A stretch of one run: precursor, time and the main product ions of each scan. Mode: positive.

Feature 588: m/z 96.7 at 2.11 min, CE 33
96.8 100
79.0 1
69.0 1
63.9 1

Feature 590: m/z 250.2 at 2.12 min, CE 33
83.8 100

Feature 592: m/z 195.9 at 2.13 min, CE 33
181.7 4
179.2 3
178.1 4
177.1 4
163.9 100
163.0 9

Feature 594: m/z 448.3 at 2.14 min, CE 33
431.3 25
430.3 61
413.3 6
407.4 10
406.4 51
402.4 4
388.3 10
385.2 3
320.3 6
319.3 37
303.2 3
302.2 30
301.1 77
285.2 8
284.2 38
277.4 10
260.3 15
259.2 100

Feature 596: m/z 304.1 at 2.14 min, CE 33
287.0 100
286.3 27
285.5 5
203.1 5
199.1 23

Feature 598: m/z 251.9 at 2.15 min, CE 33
235.0 100
233.2 3
138.9 3

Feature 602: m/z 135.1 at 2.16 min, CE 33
135.1 19
88.9 100

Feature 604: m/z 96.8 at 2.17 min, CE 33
96.8 100
95.9 64

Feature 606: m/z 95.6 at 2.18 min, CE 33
96.0 100
78.0 1
68.0 1
63.0 1

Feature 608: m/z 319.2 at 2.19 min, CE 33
303.2 7
302.1 39
301.3 21
285.3 7
284.3 47
278.3 14
277.3 100

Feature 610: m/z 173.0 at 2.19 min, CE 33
173.1 10
156.0 100
155.1 12

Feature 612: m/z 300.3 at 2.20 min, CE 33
272.9 4
272.2 14
250.3 100
234.4 14
230.2 9
216.1 10
206.1 3
202.0 7
193.3 88
159.1 4
143.2 7
122.9 4

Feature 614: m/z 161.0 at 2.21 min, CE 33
143.9 100

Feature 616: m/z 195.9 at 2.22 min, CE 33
182.0 5
178.1 4
177.1 4
163.8 100
163.1 17

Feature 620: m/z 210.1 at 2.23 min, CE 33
193.1 41
192.0 100
191.0 26

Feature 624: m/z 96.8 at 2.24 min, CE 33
96.9 100
96.0 31

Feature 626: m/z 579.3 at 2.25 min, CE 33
561.2 100
560.2 23
351.8 74
210.2 48
209.3 11
193.2 7
192.1 16
191.1 7
190.1 87
174.1 31
172.0 11

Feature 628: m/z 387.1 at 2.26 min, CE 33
370.0 7
369.2 6
352.1 100
351.5 37
350.8 5
350.1 4
324.2 4
224.0 3
199.0 4
190.0 57
174.1 30
129.9 4

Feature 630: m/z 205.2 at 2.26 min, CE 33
188.1 100
187.3 9

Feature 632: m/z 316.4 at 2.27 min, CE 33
255.0 3
184.1 8
128.0 6
122.9 29
114.8 4
103.1 4
102.0 100

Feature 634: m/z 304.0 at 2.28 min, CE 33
286.9 100
286.3 19
285.2 4
258.0 8
199.1 18

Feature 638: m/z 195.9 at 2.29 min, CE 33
181.9 4
178.1 4
177.0 4
163.9 100
163.1 11

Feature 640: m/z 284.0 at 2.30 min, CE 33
267.0 100
265.2 7
151.0 6

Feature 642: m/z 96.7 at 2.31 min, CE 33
96.9 100
95.8 59

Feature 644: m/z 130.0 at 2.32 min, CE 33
130.1 100
73.9 2

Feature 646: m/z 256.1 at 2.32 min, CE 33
239.2 100
238.3 6
237.2 9

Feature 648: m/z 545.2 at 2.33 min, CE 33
528.0 48
527.4 9
491.9 5
366.1 100
348.2 23
330.2 29

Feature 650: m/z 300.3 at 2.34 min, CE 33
234.2 6
216.1 9
193.2 100
123.1 5
101.9 4

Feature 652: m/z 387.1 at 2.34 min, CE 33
369.5 5
352.1 100
351.2 11
350.6 4
190.0 44
174.1 22

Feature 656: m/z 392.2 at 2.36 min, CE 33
375.3 18
374.3 100
149.0 11

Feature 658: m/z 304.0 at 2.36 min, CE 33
287.0 100
286.2 11
285.4 7
199.1 24
111.1 3

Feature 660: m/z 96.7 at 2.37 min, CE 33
96.9 100
95.9 69

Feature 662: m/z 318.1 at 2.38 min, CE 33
301.1 76
300.5 13
282.8 6
265.2 100
264.6 24
247.1 75
229.0 40
205.1 87
187.0 21
180.1 7
179.0 6
121.1 6

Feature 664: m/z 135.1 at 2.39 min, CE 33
135.0 22
88.9 100

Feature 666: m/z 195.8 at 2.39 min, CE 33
181.9 5
178.1 5
177.1 5
163.9 100
162.9 14

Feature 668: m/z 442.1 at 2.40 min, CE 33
335.9 6
335.0 100
291.3 5
234.3 5
216.2 22
163.1 7

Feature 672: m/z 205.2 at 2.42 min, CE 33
188.1 7
187.1 100
186.1 45
169.9 27
168.9 9
149.0 7

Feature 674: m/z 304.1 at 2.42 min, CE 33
286.8 100
285.3 3
199.0 18

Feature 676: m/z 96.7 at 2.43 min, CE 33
96.8 100
79.0 1
69.0 1
55.0 1

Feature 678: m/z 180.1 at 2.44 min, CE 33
163.1 100
162.1 14
161.1 10
152.0 4
151.1 10
147.9 7
146.9 4
135.1 9
134.1 54
133.1 59
132.0 18

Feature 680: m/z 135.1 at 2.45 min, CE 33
135.0 23
88.9 100

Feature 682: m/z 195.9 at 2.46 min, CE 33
181.8 5
178.0 4
177.0 7
163.9 100
163.2 21

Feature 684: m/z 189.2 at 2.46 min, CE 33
172.1 10
171.1 27
170.3 6
156.9 5
155.9 10
146.9 7
145.9 100
119.0 25
113.9 17
75.9 8

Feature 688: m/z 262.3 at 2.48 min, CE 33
245.2 15
244.2 100

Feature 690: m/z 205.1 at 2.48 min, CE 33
187.9 9
187.0 100
186.1 53
170.1 29
169.1 8
160.2 3
149.1 9

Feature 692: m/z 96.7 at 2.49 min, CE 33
96.9 100
69.0 1

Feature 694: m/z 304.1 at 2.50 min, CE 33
286.8 100
285.2 3
225.2 7
199.2 18

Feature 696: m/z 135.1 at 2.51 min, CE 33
135.0 21
107.0 3
88.9 100

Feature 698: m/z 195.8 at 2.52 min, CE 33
181.8 6
178.0 5
177.0 5
163.9 100
163.1 19

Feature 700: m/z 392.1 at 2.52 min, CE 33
375.3 3
374.1 19
373.2 5
345.4 5
344.3 26
279.0 34
260.6 9
167.0 23
149.9 7
148.9 100

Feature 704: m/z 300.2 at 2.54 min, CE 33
283.2 100

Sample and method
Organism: Nicotiana tabacum
Material: leaf
Method: LC-MS positive ion mode, Thermo LTQ
Strain: White Burley
Title: M-CMV infected Nicotiana tabacum
